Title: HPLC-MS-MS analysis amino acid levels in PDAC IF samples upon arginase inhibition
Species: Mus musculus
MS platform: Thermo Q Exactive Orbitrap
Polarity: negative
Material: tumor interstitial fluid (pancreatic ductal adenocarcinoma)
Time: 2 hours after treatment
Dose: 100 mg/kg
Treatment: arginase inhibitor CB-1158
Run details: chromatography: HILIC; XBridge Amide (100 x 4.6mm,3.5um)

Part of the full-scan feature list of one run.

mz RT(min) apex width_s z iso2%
164.840 0.79 2.2e4 64 - -
61.020 0.81 4.0e4 8 - -
73.030 0.84 4.8e5 18 - -
60.020 0.86 3.2e4 11 - -
89.037 0.94 1.7e4 65 - -
61.988 0.97 6.6e5 8 - -
157.061 0.97 1.8e4 9 - -
89.048 0.97 1.8e4 43 - -
123.902 0.99 3.6e5 73 - -
211.931 0.99 2.8e4 193 - -
99.008 1.02 1.6e4 12 - -
69.009 1.09 3.8e5 20 1 -
175.001 1.09 1.0e5 194 - -
141.063 1.09 2.3e4 36 - -
61.988 1.12 6.8e5 9 - -
116.973 1.12 6.6e5 26 - -
158.871 1.12 6.2e4 85 - -
287.911 1.12 2.8e4 190 - -
162.866 1.12 2.0e4 79 - -
217.012 1.12 1.8e4 20 - -
141.011 1.15 6.9e4 51 - -
61.988 1.20 7.2e5 12 - -
73.030 1.20 4.7e5 36 - -
69.009 1.20 4.4e5 126 - -
105.019 1.20 5.0e4 23 - -
119.031 1.22 2.6e4 60 - -
156.984 1.27 4.2e4 39 - -
89.027 1.36 4.1e4 22 - -
61.020 1.41 3.9e4 8 - -
89.037 1.41 1.7e4 17 - -
156.985 1.43 4.4e4 38 - -
114.921 1.43 1.7e4 42 - -
61.988 1.48 6.6e5 20 - -
83.025 1.51 3.8e5 45 - -
140.973 1.51 2.1e4 25 - -
89.048 1.59 1.9e4 26 - -
114.056 1.61 4.7e5 126 - -
141.025 1.61 2.5e4 42 - -
217.012 1.61 1.8e4 23 - -
116.973 1.64 6.8e5 22 - -
141.022 1.64 6.6e4 131 - -
319.008 1.64 2.8e4 132 - -
140.997 1.64 2.2e4 8 - -
83.025 1.66 3.7e5 27 1 -
141.011 1.66 6.4e4 31 - -
141.036 1.66 2.0e4 101 - -
99.009 1.66 1.6e4 25 - -
143.036 1.72 2.3e4 47 - -
105.019 1.77 5.2e4 13 - -
92.035 1.77 4.6e4 12 - -
169.878 1.79 5.7e4 28 - -
236.953 1.82 7.5e4 182 - -
174.934 1.82 1.6e4 56 - -
88.995 1.85 1.6e4 146 - -
293.028 1.87 3.1e4 91 - -
119.031 1.90 2.6e4 95 - -
157.062 1.90 2.2e4 11 - -
73.030 1.93 4.7e5 15 - -
156.984 1.93 4.8e4 60 - -
140.971 1.93 2.9e4 47 - -
141.076 1.93 1.9e4 51 - -
116.929 1.97 5.0e5 73 - -
92.035 1.97 4.9e4 45 - -
105.019 2.00 5.0e4 9 - -
99.009 2.00 1.6e4 14 - -
112.052 2.03 4.9e5 22 - -
73.030 2.03 4.8e5 6 - -
116.973 2.08 7.6e5 99 - -
61.988 2.08 6.5e5 14 - -
141.012 2.08 7.0e4 34 - -
141.062 2.08 2.7e4 78 - -
251.981 2.08 2.4e4 120 - -
140.957 2.08 2.1e4 95 - -
140.998 2.08 1.9e4 78 - -
92.026 2.11 1.4e5 146 - -
143.036 2.11 2.9e4 27 - -
130.041 2.11 1.8e4 93 - -
93.009 2.11 1.7e4 146 - -
82.041 2.11 1.6e4 126 - -
132.057 2.13 2.2e4 96 - -
114.921 2.13 2.0e4 28 - -
141.012 2.26 6.0e4 28 - -
232.979 2.26 1.6e4 73 - -
89.047 2.36 2.2e4 39 - -
141.012 2.39 5.6e4 20 - -
143.036 2.39 3.6e4 17 - -
73.030 2.44 4.8e5 29 - -
112.052 2.44 4.7e5 15 - -
248.973 2.44 9.9e4 110 - -
125.900 2.47 5.9e4 47 - -
141.063 2.49 1.7e4 12 - -
99.009 2.54 2.0e4 28 - -
89.028 2.60 3.1e4 11 - -
73.030 2.63 4.6e5 11 - -
141.011 2.63 6.7e4 42 - -
141.023 2.63 6.6e4 81 - -
169.878 2.63 5.7e4 44 - -
226.996 2.63 3.6e4 191 - -
117.976 2.63 1.6e4 93 - -
112.052 2.65 4.7e5 11 - -
